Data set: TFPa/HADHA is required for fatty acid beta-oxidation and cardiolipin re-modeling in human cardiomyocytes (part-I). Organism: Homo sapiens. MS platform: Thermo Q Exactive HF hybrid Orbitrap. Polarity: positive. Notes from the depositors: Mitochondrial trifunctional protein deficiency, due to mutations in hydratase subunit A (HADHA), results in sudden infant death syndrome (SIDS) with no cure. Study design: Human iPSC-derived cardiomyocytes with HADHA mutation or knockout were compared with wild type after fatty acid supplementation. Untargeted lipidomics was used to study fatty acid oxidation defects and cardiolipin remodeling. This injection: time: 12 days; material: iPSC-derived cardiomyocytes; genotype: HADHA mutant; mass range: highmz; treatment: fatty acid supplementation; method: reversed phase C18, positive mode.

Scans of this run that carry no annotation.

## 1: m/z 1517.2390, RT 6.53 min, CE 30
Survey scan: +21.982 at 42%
(184.073,1000)
(304.190,83)
(304.232,48)

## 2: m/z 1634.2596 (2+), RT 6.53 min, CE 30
(85.023,48)
(86.096,266)
(146.982,120)
(184.074,252)
(295.572,66)
(304.199,344)
(547.863,68)
(652.597,753)
(653.604,409)
(713.470,110)
(776.587,424)
(777.593,495)
(835.664,1000)
(836.670,977)
(1736.540,70)
(2000.213,70)
(2035.741,67)

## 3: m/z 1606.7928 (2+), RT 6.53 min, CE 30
(86.096,194)
(146.982,81)
(184.074,1000)
(188.223,40)
(304.224,184)
(626.585,90)
(652.601,401)
(653.598,149)
(750.571,140)
(776.590,298)
(777.588,73)
(809.650,270)
(813.684,44)
(835.661,324)
(836.666,165)
(992.505,42)
(2867.257,46)

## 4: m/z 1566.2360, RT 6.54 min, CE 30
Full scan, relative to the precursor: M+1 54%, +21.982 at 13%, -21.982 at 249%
(86.097,301)
(146.982,280)
(184.073,318)
(304.214,179)
(652.487,49)
(652.600,729)
(653.604,643)
(776.594,513)
(777.598,496)
(835.665,869)
(836.670,1000)
(1144.451,41)

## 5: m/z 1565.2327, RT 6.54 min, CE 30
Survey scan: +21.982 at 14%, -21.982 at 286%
(86.096,185)
(146.982,138)
(184.074,148)
(304.218,106)
(652.600,827)
(776.590,583)
(835.666,1000)

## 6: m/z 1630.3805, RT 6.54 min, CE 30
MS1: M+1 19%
(86.096,125)
(125.000,78)
(184.073,1000)
(185.077,192)
(186.078,91)

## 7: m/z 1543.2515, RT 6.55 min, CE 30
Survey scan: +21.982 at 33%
(86.096,79)
(125.000,44)
(184.073,1000)
(813.683,105)

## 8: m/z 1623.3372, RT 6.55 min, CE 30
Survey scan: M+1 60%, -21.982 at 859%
(86.096,805)
(146.982,594)
(184.074,407)
(304.188,144)
(304.228,174)
(626.583,832)
(627.590,602)
(652.599,1000)
(653.601,604)
(713.140,97)
(750.575,624)
(751.576,551)
(776.593,574)
(777.592,421)
(809.651,872)
(810.657,810)
(835.666,971)
(836.669,913)

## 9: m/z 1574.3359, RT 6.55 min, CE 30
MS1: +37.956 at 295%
(86.096,91)
(125.000,61)
(184.073,1000)
(185.077,64)
(787.669,55)
(788.675,46)

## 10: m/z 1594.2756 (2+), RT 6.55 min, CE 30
(86.096,114)
(184.073,1000)
(304.227,74)
(652.600,114)
(776.593,43)

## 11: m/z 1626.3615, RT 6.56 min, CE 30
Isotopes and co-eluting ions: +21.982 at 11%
(86.096,96)
(125.000,59)
(184.073,1000)
(185.077,59)
(813.684,57)
(814.687,59)

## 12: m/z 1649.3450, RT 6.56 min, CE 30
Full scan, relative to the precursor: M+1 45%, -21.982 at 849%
(86.096,398)
(146.982,301)
(304.225,75)
(652.600,806)
(653.604,695)
(776.593,587)
(777.597,443)
(835.665,1000)
(836.670,974)
(1649.360,133)

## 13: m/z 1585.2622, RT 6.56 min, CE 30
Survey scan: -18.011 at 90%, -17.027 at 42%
(86.096,68)
(184.073,1000)
(304.201,108)
(787.666,85)

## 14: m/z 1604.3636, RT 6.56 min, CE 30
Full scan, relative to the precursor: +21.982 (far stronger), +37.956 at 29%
(86.096,107)
(125.000,70)
(184.073,1000)
(185.077,137)
(186.078,40)

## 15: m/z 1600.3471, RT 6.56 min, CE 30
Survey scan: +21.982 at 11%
(86.096,108)
(125.000,64)
(184.073,1000)
(185.077,59)

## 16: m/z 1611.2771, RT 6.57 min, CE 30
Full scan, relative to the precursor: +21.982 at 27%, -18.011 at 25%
(86.096,95)
(125.000,43)
(184.073,1000)
(185.077,66)

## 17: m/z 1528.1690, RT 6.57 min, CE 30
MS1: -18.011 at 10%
(71.085,82)
(81.070,68)
(95.086,109)
(112.680,69)
(149.134,72)
(157.629,60)
(171.185,64)
(234.528,58)
(273.725,76)
(282.160,65)
(304.209,422)
(339.289,334)
(340.292,242)
(474.022,73)
(557.486,72)
(657.581,1000)
(658.584,868)
(713.045,104)

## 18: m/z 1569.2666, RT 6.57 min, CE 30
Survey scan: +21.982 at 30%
(86.096,103)
(184.073,1000)
(304.210,113)

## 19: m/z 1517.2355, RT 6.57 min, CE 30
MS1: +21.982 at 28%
(86.096,59)
(184.073,1000)
(304.200,64)
(787.670,89)

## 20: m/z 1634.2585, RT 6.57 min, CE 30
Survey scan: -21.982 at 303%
(86.096,414)
(138.801,81)
(145.426,91)
(146.982,317)
(184.073,629)
(266.251,93)
(304.217,516)
(652.601,1000)
(653.599,837)
(713.421,162)
(776.587,446)
(777.593,530)
(835.667,874)
(836.667,940)
(884.151,97)

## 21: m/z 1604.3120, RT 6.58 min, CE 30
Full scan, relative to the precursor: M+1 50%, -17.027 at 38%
(86.096,127)
(125.000,67)
(184.073,1000)
(185.077,109)

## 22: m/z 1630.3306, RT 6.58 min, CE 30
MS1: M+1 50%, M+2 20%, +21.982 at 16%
(86.096,97)
(125.000,65)
(184.073,1000)
(185.077,112)
(816.655,42)

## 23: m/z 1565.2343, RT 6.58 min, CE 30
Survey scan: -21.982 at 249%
(74.948,53)
(86.096,269)
(100.272,44)
(146.982,316)
(148.966,49)
(184.073,209)
(236.698,52)
(304.219,282)
(626.586,99)
(652.599,1000)
(713.632,80)
(750.571,98)
(776.594,562)
(809.652,109)
(835.670,885)
(1117.960,66)
(1473.229,64)

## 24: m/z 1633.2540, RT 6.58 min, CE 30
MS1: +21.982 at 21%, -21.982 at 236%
(86.097,295)
(97.424,52)
(118.992,43)
(125.001,66)
(129.507,45)
(146.982,100)
(171.507,47)
(184.073,771)
(227.153,51)
(253.887,44)
(264.711,49)
(304.225,225)
(652.599,721)
(776.588,489)
(809.659,59)
(835.666,1000)
(1198.365,55)
(1229.803,55)

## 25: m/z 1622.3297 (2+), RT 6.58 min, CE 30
(86.096,385)
(146.982,274)
(184.074,120)
(198.088,60)
(626.584,641)
(652.600,794)
(750.577,610)
(776.591,537)
(809.651,979)
(835.667,1000)
(1622.323,449)

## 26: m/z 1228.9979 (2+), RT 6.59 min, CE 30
(86.096,447)
(146.982,392)
(304.199,89)
(626.585,496)
(627.586,168)
(652.600,1000)
(653.605,354)
(750.579,380)
(751.573,147)
(776.595,700)
(777.591,290)
(809.652,467)
(810.653,257)
(835.666,989)
(836.670,467)
(1622.275,58)
(1623.310,105)

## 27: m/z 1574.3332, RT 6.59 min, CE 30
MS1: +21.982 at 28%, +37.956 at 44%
(86.096,88)
(125.000,52)
(184.073,1000)
(185.077,52)
(787.671,46)
(788.671,44)

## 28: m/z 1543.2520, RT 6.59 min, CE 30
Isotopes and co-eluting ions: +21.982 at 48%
(86.096,77)
(184.073,1000)
(304.204,109)

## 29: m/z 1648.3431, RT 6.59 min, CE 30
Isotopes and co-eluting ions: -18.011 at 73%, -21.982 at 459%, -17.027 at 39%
(86.096,153)
(92.848,43)
(146.982,96)
(304.220,62)
(652.600,492)
(776.592,432)
(835.666,1000)
(1648.323,61)

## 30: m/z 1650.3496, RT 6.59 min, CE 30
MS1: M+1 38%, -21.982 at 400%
(70.065,44)
(86.097,394)
(91.299,44)
(146.981,271)
(168.364,45)
(198.089,48)
(202.886,44)
(304.201,228)
(652.599,520)
(653.604,608)
(654.605,240)
(776.590,347)
(777.595,511)
(778.596,243)
(835.671,604)
(836.668,1000)
(837.675,530)
(1650.354,117)

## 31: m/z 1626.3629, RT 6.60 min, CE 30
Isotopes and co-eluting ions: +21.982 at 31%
(86.096,101)
(125.000,57)
(184.073,1000)
(185.077,58)
(813.683,57)
(814.687,60)

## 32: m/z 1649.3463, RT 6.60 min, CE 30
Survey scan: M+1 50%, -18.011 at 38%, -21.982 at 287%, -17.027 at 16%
(86.096,290)
(146.982,292)
(198.089,46)
(304.194,97)
(304.234,46)
(652.600,703)
(653.601,547)
(776.594,583)
(777.598,422)
(835.667,1000)
(836.669,993)

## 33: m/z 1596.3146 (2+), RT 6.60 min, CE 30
(86.096,229)
(146.981,134)
(184.074,263)
(304.189,47)
(304.229,49)
(626.584,697)
(750.576,687)
(809.650,1000)
(1596.315,261)

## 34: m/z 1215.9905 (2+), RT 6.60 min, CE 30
(86.097,370)
(146.982,338)
(626.585,779)
(627.590,248)
(652.600,400)
(653.600,148)
(750.575,734)
(751.578,251)
(776.592,253)
(777.588,148)
(809.652,1000)
(810.658,358)
(835.666,487)
(836.659,176)

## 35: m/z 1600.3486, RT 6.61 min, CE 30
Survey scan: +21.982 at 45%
(86.096,79)
(125.000,51)
(184.073,1000)
(185.077,59)

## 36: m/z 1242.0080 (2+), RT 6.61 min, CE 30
(71.073,49)
(71.432,48)
(86.096,361)
(146.982,110)
(188.549,52)
(252.434,51)
(304.218,337)
(626.585,81)
(652.602,883)
(653.601,289)
(713.573,86)
(750.573,65)
(776.597,490)
(777.598,110)
(809.644,78)
(835.504,83)
(835.667,1000)
(836.671,434)

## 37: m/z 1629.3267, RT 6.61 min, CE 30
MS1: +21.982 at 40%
(86.096,91)
(125.000,52)
(184.073,1000)
(185.077,43)
(304.205,45)
(626.583,43)
(813.676,50)
(816.650,68)

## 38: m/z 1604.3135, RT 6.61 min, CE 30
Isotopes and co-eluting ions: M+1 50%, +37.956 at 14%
(86.096,112)
(124.999,54)
(184.073,1000)
(185.077,68)

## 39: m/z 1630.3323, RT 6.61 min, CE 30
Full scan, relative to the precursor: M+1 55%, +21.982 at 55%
(86.096,100)
(125.000,69)
(184.073,1000)
(185.077,64)
(304.212,86)

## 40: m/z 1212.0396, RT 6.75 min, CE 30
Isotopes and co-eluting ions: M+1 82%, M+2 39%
(617.511,1000)

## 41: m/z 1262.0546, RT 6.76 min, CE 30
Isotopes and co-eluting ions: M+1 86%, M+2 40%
(304.193,68)
(304.230,65)
(617.513,138)
(667.526,1000)

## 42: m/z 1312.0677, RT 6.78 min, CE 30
(70.098,54)
(100.136,55)
(304.206,294)
(488.069,69)
(627.596,61)
(667.531,1000)
(1120.465,67)
(1129.706,61)

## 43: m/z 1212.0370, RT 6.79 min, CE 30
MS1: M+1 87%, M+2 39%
(617.511,1000)

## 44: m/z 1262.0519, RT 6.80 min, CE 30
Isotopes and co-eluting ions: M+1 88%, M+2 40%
(617.512,87)
(667.527,1000)

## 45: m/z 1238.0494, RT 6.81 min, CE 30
(304.228,82)
(616.574,62)
(617.505,531)
(643.525,1000)
(717.520,46)
(1187.884,55)
(1218.092,55)

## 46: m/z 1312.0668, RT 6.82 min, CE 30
(142.115,60)
(304.196,261)
(561.870,61)
(667.529,1000)
(1089.769,70)
(1187.901,79)

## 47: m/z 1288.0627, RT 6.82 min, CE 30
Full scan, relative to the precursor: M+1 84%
(304.206,427)
(325.192,84)
(540.624,69)
(667.530,1000)
(927.960,83)
(1090.552,72)
(1206.076,75)

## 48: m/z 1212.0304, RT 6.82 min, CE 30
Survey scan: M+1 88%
(304.222,104)
(616.564,420)
(617.498,1000)

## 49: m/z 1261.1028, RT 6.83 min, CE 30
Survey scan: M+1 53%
(304.220,131)
(616.453,40)
(616.564,1000)
(667.527,550)

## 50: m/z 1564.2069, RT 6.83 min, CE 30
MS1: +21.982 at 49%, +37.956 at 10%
(81.070,78)
(90.890,56)
(93.070,98)
(93.231,58)
(95.086,95)
(97.374,71)
(304.195,255)
(391.320,1000)
(392.287,316)
(392.331,264)
(393.293,112)
(403.105,69)
(494.894,76)
(507.413,68)
(711.090,94)
(737.565,71)
(1108.560,69)

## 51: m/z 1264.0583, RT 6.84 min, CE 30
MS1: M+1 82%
(304.202,178)
(642.575,59)
(643.525,1000)
(668.533,48)
(710.911,65)
(848.693,42)

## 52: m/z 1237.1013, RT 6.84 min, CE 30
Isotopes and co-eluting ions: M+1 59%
(304.208,56)
(616.563,1000)
(642.576,71)
(643.523,184)

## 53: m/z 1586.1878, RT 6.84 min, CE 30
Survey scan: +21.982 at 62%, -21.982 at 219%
(89.394,115)
(99.320,124)
(120.966,265)
(164.009,468)
(219.787,113)
(220.583,113)
(259.009,134)
(266.669,112)
(304.203,579)
(680.511,109)
(707.866,120)
(761.556,118)
(762.548,183)
(789.386,126)
(804.590,999)
(805.580,1000)

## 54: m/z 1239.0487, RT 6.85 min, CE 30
(108.083,73)
(124.901,81)
(239.207,76)
(304.193,200)
(304.234,147)
(357.214,85)
(616.563,688)
(617.574,1000)
(618.568,428)
(643.524,512)
(644.532,657)
(710.883,80)

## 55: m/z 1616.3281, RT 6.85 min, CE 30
(86.812,122)
(93.482,123)
(100.323,122)
(169.709,124)
(174.411,133)
(188.339,128)
(304.222,636)
(711.128,142)
(806.645,952)
(807.653,950)
(832.670,936)
(833.659,1000)

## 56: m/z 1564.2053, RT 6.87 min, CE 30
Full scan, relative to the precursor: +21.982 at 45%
(79.054,44)
(81.070,120)
(93.070,69)
(95.086,129)
(109.102,64)
(121.101,65)
(294.316,107)
(304.199,99)
(307.301,42)
(391.320,1000)
(392.292,372)
(641.580,100)
(782.603,76)

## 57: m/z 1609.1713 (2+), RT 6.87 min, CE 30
(124.937,45)
(167.980,184)
(185.990,67)
(304.214,165)
(826.570,1000)
(827.573,948)
(1574.009,41)

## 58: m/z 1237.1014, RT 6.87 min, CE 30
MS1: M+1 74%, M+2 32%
(304.215,66)
(616.564,1000)
(643.521,201)

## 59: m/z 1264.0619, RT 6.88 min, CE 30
(304.222,163)
(642.574,77)
(643.408,49)
(643.524,1000)
(710.998,55)

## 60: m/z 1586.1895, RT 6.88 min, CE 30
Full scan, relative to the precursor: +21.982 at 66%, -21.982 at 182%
(110.722,77)
(120.966,393)
(164.008,353)
(200.014,74)
(304.195,274)
(304.235,149)
(496.663,67)
(713.195,112)
(761.536,145)
(762.544,155)
(804.589,1000)
(805.585,894)
(1411.501,72)

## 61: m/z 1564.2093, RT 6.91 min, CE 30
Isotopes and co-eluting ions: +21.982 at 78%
(81.363,167)
(177.676,156)
(304.210,907)
(391.319,1000)
(392.328,216)
(712.902,198)

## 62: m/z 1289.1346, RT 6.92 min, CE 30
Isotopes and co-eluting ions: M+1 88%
(282.730,43)
(304.210,163)
(496.315,41)
(668.593,1000)
(669.599,79)
(711.049,47)

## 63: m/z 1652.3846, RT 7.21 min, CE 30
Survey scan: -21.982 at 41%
(86.096,289)
(146.982,245)
(304.201,172)
(654.615,603)
(655.619,450)
(778.607,432)
(779.611,347)
(837.681,1000)
(838.682,803)

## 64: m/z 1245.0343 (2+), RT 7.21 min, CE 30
(86.097,259)
(146.982,217)
(304.208,122)
(654.499,43)
(654.616,929)
(655.621,305)
(778.608,780)
(779.611,299)
(837.682,1000)
(838.687,376)
(1653.367,42)

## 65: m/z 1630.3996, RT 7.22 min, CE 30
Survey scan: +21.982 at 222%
(86.096,99)
(125.000,66)
(184.073,1000)
(185.077,49)
(815.694,44)
(816.698,45)

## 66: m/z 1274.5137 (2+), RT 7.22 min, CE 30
(86.097,209)
(146.982,207)
(304.198,85)
(304.231,45)
(654.614,786)
(655.615,212)
(778.608,734)
(779.610,329)
(837.682,1000)
(838.682,444)
(839.685,56)
(1661.327,51)
(1710.307,44)
(1711.310,41)

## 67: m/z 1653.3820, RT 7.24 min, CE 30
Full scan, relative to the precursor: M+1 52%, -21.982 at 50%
(71.073,41)
(86.097,270)
(146.981,183)
(198.090,42)
(304.194,82)
(654.615,471)
(655.620,339)
(713.785,50)
(778.608,551)
(779.609,386)
(837.681,1000)
(838.685,867)

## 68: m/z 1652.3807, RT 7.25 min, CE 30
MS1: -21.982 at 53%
(86.097,215)
(146.982,198)
(304.223,106)
(654.616,936)
(778.609,558)
(837.681,1000)

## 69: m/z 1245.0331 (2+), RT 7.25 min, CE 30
(86.097,235)
(146.982,188)
(304.206,125)
(654.614,637)
(655.617,192)
(778.609,630)
(779.609,265)
(837.682,1000)
(838.684,477)
(1653.369,78)

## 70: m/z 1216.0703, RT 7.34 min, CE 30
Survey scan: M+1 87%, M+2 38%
(619.526,1000)

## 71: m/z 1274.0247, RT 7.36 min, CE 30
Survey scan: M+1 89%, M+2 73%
(80.948,1000)
(112.060,73)
(125.838,69)
(128.916,62)
(160.021,70)
(257.061,65)
(304.218,307)
(482.751,80)
(619.527,252)

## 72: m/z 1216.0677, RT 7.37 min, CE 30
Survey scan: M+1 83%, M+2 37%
(619.527,1000)

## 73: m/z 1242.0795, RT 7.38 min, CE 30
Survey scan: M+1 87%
(146.942,61)
(304.194,158)
(304.230,134)
(381.298,79)
(619.521,438)
(645.543,1000)

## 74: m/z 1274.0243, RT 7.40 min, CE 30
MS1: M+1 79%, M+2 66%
(80.948,1000)
(195.963,93)
(304.200,344)
(614.352,101)
(619.519,114)
(904.666,84)
(1082.107,95)
(1198.872,99)
